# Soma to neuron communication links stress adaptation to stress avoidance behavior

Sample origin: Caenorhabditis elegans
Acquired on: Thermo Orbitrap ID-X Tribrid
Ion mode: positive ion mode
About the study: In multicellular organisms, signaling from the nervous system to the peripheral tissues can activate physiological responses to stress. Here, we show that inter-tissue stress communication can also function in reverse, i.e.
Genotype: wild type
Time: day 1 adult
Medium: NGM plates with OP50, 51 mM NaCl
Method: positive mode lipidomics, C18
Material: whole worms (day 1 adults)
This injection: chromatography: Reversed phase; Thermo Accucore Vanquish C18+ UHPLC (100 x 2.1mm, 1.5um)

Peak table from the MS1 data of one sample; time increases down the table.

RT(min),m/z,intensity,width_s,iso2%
16.84,771.609,3.5e5,6,-
16.84,875.732,3.4e5,8,-
16.84,717.586,2.3e5,8,-
16.84,848.685,2.3e5,8,-
16.87,839.661,1.0e6,9,17
16.87,721.507,2.1e5,61,-
16.90,674.572,2.4e6,6,-
16.90,854.664,7.8e5,9,26
16.90,798.601,5.6e5,8,-
16.92,745.621,8.4e5,6,-
16.92,748.585,5.8e5,8,-
16.92,706.598,5.2e5,6,-
16.92,784.622,2.9e5,6,-
16.92,884.674,1.9e5,6,-
16.92,804.668,1.9e5,8,-
16.95,678.567,7.9e5,11,-
16.95,678.603,6.1e5,6,-
16.95,655.527,5.4e5,6,-
16.95,877.745,2.8e5,6,-
16.97,796.623,3.6e5,6,-
17.00,1131.971,1.3e6,6,-
17.00,624.593,1.2e6,8,-
17.00,824.616,8.9e5,6,-
17.00,598.540,8.0e5,6,-
17.00,1155.047,6.0e5,6,-
17.00,866.663,5.2e5,8,-
17.00,606.582,4.7e5,6,-
17.00,621.545,3.4e5,8,-
17.00,664.588,2.9e5,6,-
17.00,1476.172,2.7e5,9,-
17.00,274.165,2.2e5,236,-
17.02,612.556,2.5e6,8,6
17.02,643.527,1.4e6,11,14
17.02,666.603,1.1e6,9,13
17.02,339.289,6.8e5,9,-
17.02,523.545,6.7e5,6,-
17.02,505.534,5.4e5,6,-
17.02,780.587,4.9e5,8,-
17.02,540.571,2.4e5,6,-
17.02,659.483,2.3e5,8,-
17.02,845.710,2.2e5,6,-
17.02,568.603,2.1e5,6,-
17.05,788.653,1.0e6,9,19
17.05,746.608,9.0e5,6,-
17.05,756.613,8.6e5,11,-
17.05,742.598,8.2e5,6,-
17.05,775.632,7.8e5,8,13
17.05,617.511,6.5e5,9,-
17.05,582.582,4.7e5,8,-
17.05,640.552,4.6e5,11,-
17.05,800.617,3.3e5,11,-
17.05,450.430,3.1e5,6,-
17.05,754.597,2.7e5,6,-
17.05,770.629,2.0e5,8,-
17.10,662.572,2.5e6,6,-
17.10,654.545,6.6e5,6,-
17.10,626.514,6.2e5,6,-
17.10,656.619,5.5e5,6,-
17.10,367.336,4.5e5,6,-
17.10,603.534,3.1e5,12,-
17.10,823.666,2.8e5,6,-
17.12,828.650,4.0e5,8,-
17.12,612.592,3.8e5,6,-
17.12,796.583,3.7e5,8,-
17.12,577.519,2.6e5,9,-
17.12,808.624,2.2e5,6,-
17.12,826.634,2.0e5,8,-
17.15,652.551,5.8e5,6,-
17.15,644.561,5.0e5,6,-
17.15,680.583,2.5e5,5,-
17.17,616.564,6.0e5,8,-
17.17,1488.173,5.2e5,6,63
17.17,766.572,5.1e5,11,-
17.17,681.686,4.1e5,8,-
17.17,639.640,3.0e5,6,-
17.20,842.663,2.6e6,9,14
17.20,576.571,2.3e6,8,-
17.20,789.684,1.8e6,9,11
17.20,804.648,1.8e6,9,14
17.20,1368.175,1.5e6,6,53
17.20,1218.167,8.8e5,6,-
17.20,812.616,7.8e5,8,-
17.20,627.613,7.7e5,6,-
17.20,652.636,7.7e5,6,-
17.20,1398.186,3.5e5,8,-
17.20,624.635,2.3e5,8,-
17.20,606.550,2.0e5,6,-
17.22,711.697,1.7e6,8,12
17.22,770.687,1.7e6,8,16
17.22,1270.160,1.2e6,6,31
17.22,664.587,8.8e5,9,-
17.22,725.713,8.7e5,8,-
17.22,686.593,8.0e5,14,-
17.22,1296.364,5.3e5,6,-
17.22,783.682,5.0e5,6,-
17.22,1349.214,5.0e5,6,-
17.22,651.556,3.8e5,8,-
17.22,1293.236,3.2e5,6,-
17.22,768.671,3.1e5,6,-
17.22,695.665,3.0e5,8,-
17.22,683.666,2.8e5,6,-
17.22,697.683,2.6e5,6,-
17.25,676.587,1.3e6,8,27
17.25,788.653,6.1e5,8,-
17.25,714.624,3.3e5,14,-
17.25,704.618,2.5e5,6,-
17.28,819.695,7.0e5,9,-
17.28,669.567,3.3e5,9,-
17.28,856.680,2.6e5,14,-
17.28,691.549,2.0e5,11,-
17.30,698.665,1.0e6,6,-
17.30,666.567,6.6e5,9,-
17.30,823.666,5.7e5,8,-
17.30,846.702,4.9e5,5,-
17.30,726.697,3.7e5,6,-
17.30,824.617,3.3e5,6,-
17.30,694.598,3.2e5,8,-
17.33,782.723,7.9e5,5,-
17.33,798.755,6.4e5,6,-
17.33,572.525,3.7e5,9,-
17.33,770.723,3.5e5,8,-
17.33,553.592,3.4e5,5,-
17.33,796.739,3.3e5,5,-
17.33,700.682,3.3e5,8,-
17.33,650.608,3.0e5,8,-
17.33,738.661,2.3e5,6,-
17.35,638.572,2.0e6,8,-
17.35,784.739,1.8e6,8,19
17.35,719.616,1.8e6,8,-
17.35,753.671,1.3e6,6,-
17.35,794.608,1.3e6,6,17
17.35,1411.286,8.4e5,9,42
17.35,834.711,7.3e5,12,-
17.35,770.606,7.0e5,8,-
17.35,525.561,6.1e5,6,-
17.35,717.601,5.2e5,6,-
17.35,489.539,3.6e5,6,-
17.35,756.708,2.5e5,6,-
17.35,1416.241,2.1e5,8,-
17.35,1394.266,1.9e5,11,-
17.38,796.665,2.1e6,6,17
17.38,775.604,1.8e6,8,-
17.38,859.734,1.2e6,6,19
17.38,836.658,1.0e6,8,19
17.38,818.629,6.7e5,6,-
17.38,692.582,6.1e5,6,-
17.38,892.679,4.0e5,8,-
17.38,652.624,2.5e5,6,-
17.40,770.629,2.4e6,6,15
17.40,626.572,1.8e6,8,8
17.40,783.625,7.7e5,6,-
17.40,747.553,4.7e5,6,-
17.40,716.582,4.4e5,6,-
17.40,1492.202,3.9e5,6,-
17.40,654.603,3.5e5,6,-
17.40,1490.188,2.7e5,6,-
17.40,656.583,1.9e5,5,-
17.43,830.663,2.2e6,11,15
17.43,539.540,1.4e6,6,-
17.43,646.577,1.0e6,6,-
17.43,704.582,7.9e5,14,13
17.43,804.647,7.5e5,9,20
17.43,629.551,5.0e5,6,-
17.43,768.588,4.9e5,9,-
17.43,584.598,4.3e5,6,-
17.43,732.613,3.5e5,12,-
17.43,631.527,3.1e5,8,-
17.43,628.551,3.1e5,6,-
17.43,521.529,2.4e5,6,-
17.43,449.338,1.9e5,35,-
17.45,413.266,6.7e5,61,-
17.45,853.676,4.7e5,9,-
17.48,784.739,1.8e6,6,-
17.48,654.567,5.8e5,8,-
17.48,868.680,5.6e5,9,17
17.48,798.755,5.3e5,6,-
17.48,437.346,5.3e5,155,-
17.48,822.598,2.7e5,6,-
17.48,721.622,2.4e5,14,-
17.48,582.582,2.2e5,6,-
17.48,682.598,2.0e5,15,-
17.50,846.702,2.5e6,6,15
17.50,638.572,2.3e6,8,10
17.50,666.567,8.9e5,11,-
17.50,688.587,8.7e5,6,-
17.50,762.601,7.6e5,6,-
17.50,643.527,6.0e5,9,-
17.50,759.636,2.9e5,11,-
17.50,666.604,2.9e5,8,-
17.55,772.621,1.1e6,9,15
17.55,769.587,8.0e5,6,-
17.55,686.593,5.8e5,8,-
17.55,768.613,3.6e5,8,-
17.55,885.703,2.0e5,6,-
17.58,620.598,1.4e6,6,-
17.58,718.598,1.3e6,9,-
17.58,730.598,7.3e5,8,77
17.58,660.591,6.0e5,6,-
17.58,608.598,4.3e5,6,-
17.58,694.599,4.3e5,11,-
